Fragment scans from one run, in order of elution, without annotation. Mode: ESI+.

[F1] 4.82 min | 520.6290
89.0597   48 / 124.0809   11 / 133.0856   100 / 144.0764   35 / 166.0886   26 / 177.1119   68 / 180.0991   9 / 188.1054   16 / 221.1381   16 / 240.1097   16

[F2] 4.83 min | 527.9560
89.0595   18 / 133.0854   24 / 144.0765   13 / 166.0895   8 / 177.1121   15 / 251.0876   6 / 267.1199   10 / 525.9500   34 / 526.2863   28 / 527.9554   100

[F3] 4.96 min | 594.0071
80.0532   17 / 89.0584   53 / 102.0658   27 / 124.0777   37 / 133.0830   100 / 146.0909   14 / 177.1086   39 / 343.1579   100 / 344.1617   28 / 591.3024   25

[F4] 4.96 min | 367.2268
124.0741   4 / 133.0984   6 / 154.0830   9 / 165.1251   6 / 193.1186   11 / 210.1450   24 / 262.1748   28 / 307.1930   10 / 308.1797   32 / 367.2268   100

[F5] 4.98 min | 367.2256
133.0980   7 / 154.0829   12 / 165.1234   6 / 193.1180   14 / 210.1441   31 / 262.1743   31 / 263.1770   6 / 307.1952   13 / 308.1786   36 / 367.2255   100

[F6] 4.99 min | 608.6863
89.0577   16 / 102.0650   10 / 124.0758   14 / 133.0824   32 / 177.1082   9 / 180.0977   100 / 181.1001   9 / 303.1629   55 / 304.1664   10 / 484.2338   10

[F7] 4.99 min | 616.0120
89.0576   65 / 102.0656   19 / 123.0387   21 / 124.0782   24 / 133.0826   100 / 144.0734   31 / 166.0848   27 / 177.1073   44 / 209.0733   19 / 221.1334   20

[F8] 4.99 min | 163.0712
77.0372   22 / 78.0404   5 / 81.0310   5 / 95.0469   11 / 105.0315   100 / 105.0680   3 / 106.0339   12 / 130.0723   3 / 163.0717   3

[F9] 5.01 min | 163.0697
77.0358   34 / 79.0513   3 / 80.9420   4 / 81.0312   6 / 91.0521   6 / 95.0453   16 / 105.0298   100 / 106.0341   9 / 115.0512   3 / 139.0085   4

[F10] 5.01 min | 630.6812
89.0575   38 / 123.0380   13 / 124.0767   15 / 133.0813   46 / 177.1059   27 / 180.0964   14 / 202.0766   17 / 325.1414   17 / 329.1364   100 / 330.1398   18

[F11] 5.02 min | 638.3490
73.0260   14 / 80.0526   12 / 87.0421   13 / 89.0568   67 / 102.0640   31 / 124.0762   24 / 133.0809   100 / 144.0719   22 / 166.0829   12 / 177.1058   47

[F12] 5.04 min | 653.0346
73.0262   12 / 80.0522   15 / 89.0567   53 / 102.0638   22 / 124.0760   29 / 133.0809   100 / 144.0712   13 / 146.0878   18 / 177.1051   40 / 221.1302   13

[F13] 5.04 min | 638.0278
89.0562   50 / 102.0639   24 / 123.0383   25 / 124.0739   26 / 133.0801   100 / 146.0881   23 / 177.1027   30 / 180.0954   19 / 209.0709   31 / 261.1014   25

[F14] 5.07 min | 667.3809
89.0569   76 / 102.0643   55 / 123.0369   22 / 124.0768   27 / 133.0817   100 / 146.0880   23 / 177.1072   40 / 261.1017   29 / 380.1555   36 / 665.3305   26

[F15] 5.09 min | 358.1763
84.0427   34 / 102.0524   34 / 105.0669   24 / 130.0467   90 / 133.0971   46 / 147.1126   65 / 148.0562   37 / 165.1230   32 / 193.1169   56 / 248.1582   100

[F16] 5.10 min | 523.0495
73.0268   31 / 80.0520   25 / 89.0574   84 / 102.0646   56 / 124.0778   27 / 133.0832   90 / 177.1069   40 / 209.0724   22 / 261.1028   100 / 262.1039   21

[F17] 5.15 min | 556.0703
73.0265   26 / 80.0521   23 / 89.0574   77 / 102.0643   22 / 124.0777   35 / 133.0823   100 / 176.1013   34 / 177.1068   36 / 272.1063   35 / 308.1369   31

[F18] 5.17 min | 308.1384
105.0672   10 / 123.0771   17 / 133.0980   12 / 150.0036   10 / 193.0803   12 / 251.0787   10 / 251.1234   15 / 267.0869   13 / 306.2332   19 / 308.1390   100

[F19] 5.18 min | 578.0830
73.0264   21 / 80.0530   23 / 87.0424   34 / 89.0574   67 / 102.0646   41 / 124.0772   31 / 133.0821   100 / 144.0728   15 / 177.1073   42 / 308.1380   19

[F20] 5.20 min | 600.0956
73.0268   24 / 80.0526   18 / 87.0422   15 / 89.0576   72 / 102.0650   34 / 124.0771   52 / 133.0827   100 / 144.0739   12 / 146.0891   17 / 177.1074   39

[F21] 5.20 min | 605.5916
89.0580   47 / 102.0652   33 / 133.0828   80 / 166.0822   88 / 177.1066   26 / 180.0969   100 / 299.1305   33 / 303.1616   55 / 359.1529   31 / 480.2019   40

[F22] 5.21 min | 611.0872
80.0526   16 / 87.0425   15 / 89.0573   65 / 102.0647   23 / 124.0766   36 / 133.0826   100 / 166.0832   31 / 177.1068   37 / 180.0974   46 / 303.1611   20

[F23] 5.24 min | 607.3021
148.0733   28 / 166.0834   100 / 167.0864   10 / 180.0989   22 / 273.1552   18 / 291.1652   31 / 292.1685   7 / 303.1664   11 / 305.1444   6 / 482.2202   7

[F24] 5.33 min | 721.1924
73.0301   12 / 80.0556   12 / 87.0456   14 / 89.0611   60 / 102.0689   30 / 124.0823   38 / 133.0874   100 / 144.0788   18 / 146.0947   20 / 177.1139   49

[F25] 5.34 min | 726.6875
87.0455   17 / 89.0608   50 / 102.0686   26 / 124.0813   29 / 133.0874   100 / 144.0779   34 / 146.0947   19 / 155.1001   17 / 177.1133   52 / 221.1407   19

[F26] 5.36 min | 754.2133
80.0562   14 / 87.0453   13 / 89.0613   56 / 102.0690   26 / 124.0826   33 / 133.0876   100 / 144.0788   18 / 146.0956   16 / 166.0933   14 / 177.1145   44

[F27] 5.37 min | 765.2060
89.0615   48 / 102.0687   20 / 124.0820   23 / 133.0879   100 / 144.0788   14 / 146.0956   17 / 155.1006   13 / 166.0922   12 / 177.1148   46 / 221.1425   12

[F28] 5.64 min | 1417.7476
339.2659   5 / 357.2765   100 / 358.2804   24 / 375.2866   22 / 376.2904   6 / 749.5655   4 / 767.5754   6 / 768.5799   3 / 847.5339   3 / 865.5458   5

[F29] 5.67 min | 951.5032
267.0918   7 / 285.1023   9 / 303.1132   17 / 321.1238   9 / 477.2185   8 / 495.2289   100 / 496.2322   25 / 497.2332   5 / 513.2392   19 / 514.2429   5

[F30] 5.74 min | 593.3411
124.0782   6 / 133.0876   5 / 180.1044   100 / 181.1075   13 / 303.1742   62 / 304.1774   12 / 343.1700   19 / 344.1763   14 / 468.2554   13 / 469.2566   4

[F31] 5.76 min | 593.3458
124.0783   7 / 133.0885   2 / 180.1057   100 / 181.1092   11 / 303.1767   49 / 304.1795   10 / 343.1731   15 / 344.1793   9 / 468.2590   9 / 469.2631   3

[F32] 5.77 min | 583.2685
89.0622   52 / 102.0701   24 / 123.0438   19 / 124.0824   28 / 133.0886   79 / 177.1167   31 / 297.1306   100 / 298.1337   24 / 299.1440   21 / 583.2695   78

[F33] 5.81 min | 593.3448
124.0781   7 / 180.1055   100 / 181.1089   13 / 303.1764   59 / 304.1797   11 / 343.1725   14 / 344.1788   10 / 345.1822   2 / 468.2587   10 / 469.2616   3

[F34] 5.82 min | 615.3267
133.0883   8 / 180.1055   12 / 202.0881   45 / 303.1763   6 / 313.1584   100 / 314.1617   20 / 325.1590   47 / 326.1618   10 / 490.2398   9 / 615.3268   34

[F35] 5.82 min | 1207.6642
202.0872   1 / 313.1590   20 / 314.1621   4 / 325.1596   11 / 326.1617   2 / 490.2412   2 / 615.3274   100 / 616.3308   38 / 617.3303   9 / 618.3256   2

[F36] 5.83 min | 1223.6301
347.1335   3 / 508.2221   8 / 509.2261   4 / 615.3275   7 / 617.3050   7 / 631.2945   100 / 632.2971   37 / 633.2997   9 / 637.3091   10 / 1223.6317   45

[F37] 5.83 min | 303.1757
107.0895   4 / 119.0887   5 / 120.0834   8 / 121.0882   7 / 123.0833   5 / 124.0782   40 / 138.0939   14 / 180.1049   100 / 181.1068   10 / 240.2397   5

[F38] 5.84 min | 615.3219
89.0608   17 / 102.0688   8 / 133.0875   25 / 177.1145   13 / 202.0855   54 / 313.1561   100 / 314.1596   20 / 325.1559   43 / 326.1584   12 / 615.3230   32

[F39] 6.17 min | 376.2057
120.0787   100 / 121.0810   8 / 131.0459   7 / 133.0992   10 / 146.0571   11 / 147.1142   16 / 165.1258   6 / 166.0827   16 / 193.1185   11 / 312.1902   16

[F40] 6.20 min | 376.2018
105.0672   7 / 120.0776   100 / 121.0802   7 / 133.0974   13 / 146.0557   9 / 147.1129   20 / 165.1241   7 / 166.0813   23 / 193.1169   15 / 312.1867   22

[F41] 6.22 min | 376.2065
103.0531   7 / 120.0791   100 / 121.0825   10 / 133.0991   11 / 146.0578   11 / 147.1147   20 / 165.1247   6 / 166.0838   20 / 193.1194   13 / 312.1906   15

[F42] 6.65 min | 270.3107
81.0682   1 / 85.0984   1 / 97.0639   2 / 102.1255   3 / 121.0976   2 / 123.0786   2 / 184.2039   3 / 186.2177   35 / 187.2206   3 / 270.3105   100

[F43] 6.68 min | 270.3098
85.1000   2 / 102.1251   2 / 111.0419   1 / 111.0776   2 / 121.0982   2 / 123.0778   2 / 184.2013   2 / 186.2175   34 / 187.2219   4 / 270.3101   100

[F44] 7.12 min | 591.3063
124.0742   3 / 180.0984   38 / 181.1011   5 / 299.1340   6 / 301.1489   100 / 302.1520   19 / 303.1643   16 / 304.1678   3 / 466.2255   11 / 467.2282   3

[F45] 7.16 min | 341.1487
97.0658   9 / 105.0316   100 / 111.0782   8 / 123.0774   14 / 137.0935   7 / 137.1294   8 / 163.0725   55 / 183.0618   15 / 209.0738   26 / 341.1481   7

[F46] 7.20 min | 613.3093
73.0300   24 / 87.0462   22 / 89.0615   59 / 102.0693   39 / 124.0827   36 / 133.0884   78 / 177.1145   48 / 202.0872   57 / 313.1580   100 / 325.1593   55

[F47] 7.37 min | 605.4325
73.0300   6 / 80.0554   4 / 87.0457   5 / 89.0613   17 / 102.0686   10 / 124.0824   13 / 133.0879   31 / 146.0959   5 / 177.1151   14 / 605.4315   100

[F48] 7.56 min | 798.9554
87.0459   23 / 89.0617   56 / 102.0698   27 / 117.0933   19 / 124.0834   30 / 133.0885   100 / 144.0797   24 / 146.0969   19 / 166.0938   20 / 177.1157   50

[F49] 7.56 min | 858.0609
87.0462   19 / 89.0615   48 / 102.0700   20 / 117.0935   17 / 124.0829   22 / 133.0886   100 / 144.0800   15 / 146.0968   20 / 166.0935   18 / 177.1155   55

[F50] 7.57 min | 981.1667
87.0460   21 / 89.0616   58 / 117.0930   28 / 133.0883   100 / 144.0800   21 / 146.0962   21 / 166.0936   20 / 177.1160   60 / 188.1079   18 / 221.1434   17

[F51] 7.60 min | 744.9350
87.0460   22 / 89.0614   63 / 102.0690   27 / 117.0932   19 / 124.0824   37 / 133.0878   100 / 144.0788   15 / 146.0957   22 / 166.0919   16 / 177.1146   55

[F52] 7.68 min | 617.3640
73.0266   23 / 80.0529   22 / 87.0418   23 / 89.0579   70 / 102.0656   46 / 124.0783   28 / 133.0828   100 / 146.0904   23 / 177.1095   42 / 221.1344   15

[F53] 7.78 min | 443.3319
107.0848   1 / 111.0786   1 / 119.0861   1 / 123.0406   3 / 123.0799   3 / 165.0898   18 / 166.0949   2 / 237.1096   1 / 255.1173   1 / 443.3320   100

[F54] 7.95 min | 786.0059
87.0412   24 / 89.0568   69 / 102.0640   25 / 117.0865   24 / 124.0763   27 / 133.0811   100 / 144.0722   16 / 146.0883   19 / 166.0845   14 / 177.1059   48

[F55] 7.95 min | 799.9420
87.0411   21 / 89.0568   63 / 102.0643   25 / 117.0869   27 / 124.0764   29 / 133.0810   100 / 144.0721   22 / 146.0882   18 / 166.0840   19 / 177.1059   58

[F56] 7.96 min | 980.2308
87.0412   20 / 89.0567   47 / 117.0869   30 / 124.0765   19 / 133.0813   100 / 144.0719   23 / 166.0839   21 / 177.1058   59 / 188.0963   15 / 221.1297   17

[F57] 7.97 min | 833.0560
87.0413   23 / 89.0568   53 / 102.0642   20 / 117.0873   24 / 124.0763   31 / 133.0812   100 / 144.0718   16 / 146.0885   24 / 177.1059   56 / 221.1301   15

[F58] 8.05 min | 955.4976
87.0455   21 / 89.0611   44 / 117.0929   31 / 124.0819   25 / 133.0878   100 / 144.0789   14 / 146.0952   20 / 175.1350   13 / 177.1146   54 / 221.1409   17

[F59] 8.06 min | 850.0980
87.0459   20 / 89.0616   51 / 102.0698   21 / 117.0930   27 / 124.0828   25 / 133.0883   100 / 146.0966   19 / 175.1360   13 / 177.1155   50 / 221.1414   14

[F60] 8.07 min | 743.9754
80.0562   13 / 87.0461   22 / 89.0616   51 / 102.0695   25 / 117.0930   21 / 124.0833   33 / 133.0885   100 / 144.0796   12 / 146.0961   19 / 177.1153   47

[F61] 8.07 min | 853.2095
87.0460   19 / 89.0614   51 / 102.0694   19 / 117.0932   24 / 124.0832   22 / 133.0883   100 / 144.0797   16 / 146.0963   17 / 166.0934   18 / 177.1150   57

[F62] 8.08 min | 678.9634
73.0303   15 / 87.0460   25 / 89.0615   67 / 102.0696   31 / 117.0928   20 / 124.0830   32 / 133.0884   100 / 146.0961   19 / 155.1015   12 / 177.1150   46

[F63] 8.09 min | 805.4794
87.0414   26 / 89.0574   64 / 102.0644   23 / 117.0876   23 / 124.0771   27 / 133.0821   100 / 144.0734   15 / 146.0889   20 / 166.0854   15 / 177.1066   49

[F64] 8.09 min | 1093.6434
87.0410   22 / 89.0574   54 / 99.0779   22 / 117.0881   37 / 124.0772   22 / 133.0814   100 / 146.0899   15 / 175.1277   19 / 177.1075   61 / 221.1314   25

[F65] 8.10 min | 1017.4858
87.0420   20 / 89.0572   55 / 115.0719   16 / 117.0875   31 / 124.0769   18 / 133.0821   100 / 146.0892   18 / 166.0854   17 / 177.1074   65 / 221.1325   17

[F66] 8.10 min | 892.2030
87.0419   24 / 89.0574   53 / 102.0648   15 / 117.0876   29 / 124.0772   24 / 133.0823   100 / 144.0732   14 / 146.0896   18 / 175.1279   15 / 177.1069   56

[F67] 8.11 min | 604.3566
73.0270   26 / 87.0420   29 / 89.0578   73 / 102.0636   31 / 113.0582   13 / 117.0879   16 / 124.0764   33 / 133.0816   100 / 146.0893   20 / 177.1068   41

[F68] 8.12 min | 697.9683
73.0272   19 / 80.0530   15 / 87.0427   28 / 89.0583   74 / 102.0656   32 / 117.0880   19 / 124.0783   33 / 133.0831   100 / 146.0909   20 / 177.1086   50

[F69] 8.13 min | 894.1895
87.0426   21 / 89.0581   52 / 102.0656   17 / 117.0888   27 / 124.0781   24 / 133.0832   100 / 146.0906   18 / 166.0868   17 / 177.1084   55 / 221.1333   20

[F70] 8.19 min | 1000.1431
87.0428   17 / 89.0582   45 / 117.0891   32 / 133.0836   100 / 144.0744   20 / 146.0910   19 / 166.0864   16 / 175.1303   16 / 177.1090   48 / 221.1341   21

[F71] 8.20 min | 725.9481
73.0271   22 / 80.0530   17 / 87.0424   27 / 89.0581   84 / 102.0652   33 / 117.0881   28 / 124.0777   37 / 133.0827   100 / 146.0902   21 / 177.1080   58

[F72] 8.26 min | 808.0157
87.0456   25 / 89.0610   61 / 102.0690   21 / 117.0926   24 / 124.0821   27 / 133.0876   100 / 144.0785   19 / 146.0957   15 / 166.0920   17 / 177.1143   51

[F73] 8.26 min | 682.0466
73.0298   18 / 80.0553   12 / 87.0455   26 / 89.0611   63 / 102.0690   28 / 117.0924   23 / 124.0824   43 / 133.0875   100 / 146.0953   19 / 177.1143   46

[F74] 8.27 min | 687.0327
73.0298   18 / 87.0457   23 / 89.0610   61 / 102.0689   35 / 117.0923   23 / 124.0824   38 / 133.0875   100 / 144.0789   12 / 146.0957   20 / 177.1143   47

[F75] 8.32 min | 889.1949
87.0424   22 / 89.0578   48 / 102.0653   20 / 117.0889   30 / 124.0778   22 / 133.0830   100 / 146.0902   15 / 175.1281   14 / 177.1083   48 / 221.1323   15

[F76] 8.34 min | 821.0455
87.0412   20 / 89.0565   51 / 102.0635   18 / 117.0867   28 / 124.0760   25 / 133.0806   100 / 144.0715   18 / 146.0881   18 / 166.0837   17 / 177.1051   49

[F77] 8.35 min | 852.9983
87.0406   19 / 89.0565   59 / 102.0639   21 / 117.0867   38 / 124.0758   25 / 133.0812   100 / 144.0707   24 / 166.0848   26 / 175.1260   18 / 177.1059   51

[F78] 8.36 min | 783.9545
87.0409   22 / 89.0564   60 / 102.0637   21 / 117.0864   26 / 124.0759   29 / 133.0807   100 / 144.0711   14 / 146.0877   20 / 166.0829   15 / 177.1053   53

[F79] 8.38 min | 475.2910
123.0403   21 / 123.0790   9 / 181.0805   11 / 251.0451   95 / 252.0465   18 / 255.1201   9 / 307.1067   100 / 308.1096   19 / 363.1691   92 / 364.1729   17

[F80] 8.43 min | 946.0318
87.0455   22 / 89.0611   54 / 115.0773   16 / 117.0926   36 / 124.0821   17 / 133.0875   100 / 144.0790   20 / 166.0921   20 / 177.1140   57 / 221.1412   16

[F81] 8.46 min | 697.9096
73.0303   17 / 87.0464   27 / 89.0620   61 / 102.0699   34 / 115.0781   15 / 117.0935   23 / 124.0833   29 / 133.0887   100 / 146.0967   22 / 177.1160   45

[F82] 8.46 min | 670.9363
73.0301   16 / 87.0463   25 / 89.0617   67 / 102.0701   34 / 117.0933   28 / 124.0834   34 / 133.0887   100 / 146.0970   21 / 155.1019   12 / 177.1154   40

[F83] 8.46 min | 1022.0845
89.0617   41 / 115.0775   20 / 117.0934   37 / 133.0884   100 / 144.0794   20 / 166.0933   19 / 175.1369   16 / 177.1158   63 / 188.1067   16 / 221.1426   19

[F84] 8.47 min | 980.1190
87.0466   25 / 89.0619   53 / 102.0695   20 / 117.0936   39 / 124.0829   22 / 133.0887   100 / 146.0970   19 / 166.0928   18 / 175.1366   21 / 177.1159   66

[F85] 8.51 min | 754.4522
87.0423   27 / 89.0579   74 / 102.0653   23 / 117.0883   30 / 124.0781   26 / 133.0824   100 / 144.0737   20 / 146.0901   19 / 166.0853   15 / 177.1073   50

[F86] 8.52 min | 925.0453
87.0420   21 / 89.0577   49 / 115.0726   16 / 117.0882   38 / 124.0775   23 / 133.0824   100 / 144.0731   19 / 166.0863   22 / 175.1283   18 / 177.1074   58

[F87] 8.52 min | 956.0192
87.0420   16 / 89.0577   53 / 117.0882   32 / 124.0771   16 / 133.0824   100 / 144.0739   19 / 166.0854   19 / 175.1276   18 / 177.1078   52 / 221.1325   19

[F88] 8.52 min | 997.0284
87.0419   15 / 89.0575   44 / 117.0880   40 / 124.0771   18 / 133.0827   100 / 144.0729   16 / 166.0859   18 / 175.1280   19 / 177.1080   51 / 188.0995   19

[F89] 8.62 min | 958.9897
87.0409   17 / 89.0571   54 / 117.0867   38 / 124.0762   19 / 133.0811   100 / 144.0720   19 / 166.0844   20 / 175.1268   18 / 177.1056   56 / 221.1301   18

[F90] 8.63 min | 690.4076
87.0407   27 / 89.0568   69 / 102.0640   37 / 115.0714   17 / 117.0863   28 / 124.0760   33 / 133.0812   100 / 144.0716   19 / 146.0881   19 / 177.1065   49

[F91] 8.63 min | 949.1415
87.0411   22 / 89.0567   44 / 115.0709   16 / 117.0866   46 / 124.0764   20 / 133.0811   100 / 144.0717   19 / 146.0882   19 / 175.1261   16 / 177.1062   54

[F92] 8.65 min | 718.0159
73.0273   16 / 87.0421   30 / 89.0574   68 / 102.0649   30 / 117.0881   29 / 124.0775   33 / 133.0822   100 / 146.0899   19 / 175.1281   14 / 177.1073   48

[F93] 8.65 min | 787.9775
87.0423   20 / 89.0576   58 / 102.0650   22 / 117.0881   31 / 124.0772   29 / 133.0823   100 / 144.0732   21 / 166.0853   25 / 177.1075   62 / 221.1333   18

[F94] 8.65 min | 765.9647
87.0420   22 / 89.0575   58 / 102.0652   23 / 115.0722   15 / 117.0880   29 / 124.0779   31 / 133.0825   100 / 144.0735   17 / 146.0902   22 / 177.1077   50

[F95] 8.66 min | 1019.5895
87.0416   21 / 89.0575   47 / 117.0879   38 / 124.0787   17 / 133.0822   100 / 144.0732   22 / 166.0859   16 / 175.1285   20 / 177.1074   63 / 188.0975   17

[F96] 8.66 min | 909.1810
87.0424   20 / 89.0578   45 / 117.0878   38 / 124.0774   24 / 133.0822   100 / 144.0733   20 / 146.0907   18 / 175.1287   22 / 177.1075   57 / 221.1326   19

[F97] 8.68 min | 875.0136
87.0418   22 / 89.0575   47 / 117.0877   35 / 133.0818   100 / 144.0725   28 / 166.0845   30 / 175.1272   17 / 177.1072   54 / 188.0976   28 / 221.1314   17

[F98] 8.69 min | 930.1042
87.0419   19 / 89.0574   51 / 117.0874   43 / 124.0772   18 / 133.0817   100 / 144.0725   25 / 166.0847   23 / 175.1272   21 / 177.1071   58 / 188.0968   19

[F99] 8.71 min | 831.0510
87.0416   18 / 89.0571   63 / 117.0869   27 / 124.0770   19 / 133.0817   100 / 144.0722   25 / 166.0844   27 / 177.1067   60 / 188.0966   16 / 221.1309   19

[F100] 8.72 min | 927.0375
87.0418   22 / 89.0570   46 / 117.0870   42 / 124.0775   20 / 133.0818   100 / 144.0721   29 / 166.0853   26 / 175.1263   19 / 177.1066   62 / 221.1312   21

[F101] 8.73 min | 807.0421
87.0412   24 / 89.0569   59 / 102.0639   18 / 117.0866   27 / 124.0760   22 / 133.0813   100 / 144.0718   23 / 166.0839   21 / 175.1274   17 / 177.1058   50

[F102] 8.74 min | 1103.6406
87.0404   18 / 89.0567   45 / 99.0766   18 / 115.0712   22 / 117.0867   51 / 133.0814   100 / 144.0715   24 / 175.1272   32 / 177.1062   83 / 221.1310   25

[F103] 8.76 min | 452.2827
123.0773   6 / 144.0546   5 / 151.0273   16 / 179.0229   10 / 179.1003   4 / 196.0483   100 / 197.0503   12 / 198.0454   27 / 209.0736   5 / 214.0594   11

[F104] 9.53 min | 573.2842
123.0405   100 / 123.0781   48 / 137.0566   43 / 181.0815   57 / 195.0976   45 / 197.0778   55 / 237.1073   34 / 253.1022   35 / 255.1199   52 / 329.1565   82

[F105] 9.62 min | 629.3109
123.0406   100 / 123.0789   43 / 137.0562   67 / 181.0829   51 / 197.0769   53 / 209.0770   81 / 237.1074   44 / 255.1194   60 / 329.1578   68 / 341.1566   47

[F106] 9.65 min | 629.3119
123.0400   100 / 137.0558   51 / 181.0825   56 / 195.0977   52 / 197.0766   43 / 209.0768   61 / 237.1089   50 / 255.1188   56 / 329.1544   71 / 341.1520   36

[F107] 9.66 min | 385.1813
109.0641   26 / 123.0410   97 / 123.0796   36 / 179.0665   31 / 181.0834   39 / 183.0603   62 / 197.0749   35 / 237.1061   28 / 255.1187   100 / 311.1414   25

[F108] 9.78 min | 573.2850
123.0405   84 / 137.0565   65 / 181.0825   61 / 195.0972   52 / 197.0765   82 / 209.0779   51 / 237.1077   48 / 255.1186   68 / 329.1547   100 / 571.4637   91

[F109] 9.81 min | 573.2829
123.0412   96 / 123.0795   43 / 137.0565   48 / 181.0819   43 / 197.0777   68 / 209.0778   36 / 237.1076   54 / 255.1193   52 / 329.1546   100 / 571.4676   47

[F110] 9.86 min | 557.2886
123.0406   100 / 181.0821   71 / 195.0974   47 / 197.0766   53 / 235.1272   35 / 237.1086   50 / 255.1209   34 / 295.1506   42 / 311.1447   36 / 557.2956   34

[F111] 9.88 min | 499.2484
123.0406   100 / 137.0561   37 / 181.0828   47 / 193.0828   33 / 195.0979   49 / 197.0764   46 / 209.0785   35 / 237.1078   63 / 255.1182   50 / 499.2542   34

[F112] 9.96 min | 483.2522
97.0641   36 / 123.0401   100 / 123.0794   39 / 137.0550   44 / 181.0818   50 / 209.0770   46 / 223.0926   48 / 237.1069   57 / 255.1176   34 / 483.2560   46

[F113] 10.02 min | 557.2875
123.0411   100 / 123.0800   53 / 181.0812   88 / 195.0990   57 / 197.0778   58 / 209.0768   76 / 237.1101   70 / 255.1205   66 / 311.1446   48 / 557.2886   52

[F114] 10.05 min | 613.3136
123.0405   100 / 181.0816   100 / 195.0981   52 / 197.0779   75 / 209.0768   65 / 223.0929   50 / 295.1493   57 / 311.1459   58 / 329.1565   96 / 341.1565   67

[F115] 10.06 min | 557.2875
123.0412   100 / 137.0569   46 / 181.0821   92 / 195.0992   50 / 197.0778   46 / 209.0782   41 / 237.1074   65 / 255.1188   69 / 295.1508   50 / 313.1598   49

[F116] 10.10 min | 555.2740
123.0413   100 / 123.0789   66 / 181.0825   57 / 195.0975   54 / 197.0780   48 / 223.0931   52 / 237.1089   56 / 255.1178   54 / 295.1505   55 / 552.6301   94

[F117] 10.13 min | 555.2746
123.0411   100 / 123.0795   71 / 181.0818   74 / 195.0974   62 / 197.0775   48 / 237.1070   75 / 293.1349   47 / 295.1497   58 / 311.1430   46 / 552.6295   92

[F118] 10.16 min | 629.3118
123.0408   76 / 137.0560   70 / 181.0825   81 / 195.1001   60 / 209.0778   54 / 237.1097   43 / 255.1205   61 / 311.1462   50 / 329.1555   100 / 341.1556   54

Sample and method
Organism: Homo sapiens
MS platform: maXis
Sample: extract: 90% ethanol, resuspended in 50% methanol; material: feces (swab extract); method: C18 RP-UHPLC, positive ESI, Bruker maXis Impact HD
Project: feeding study
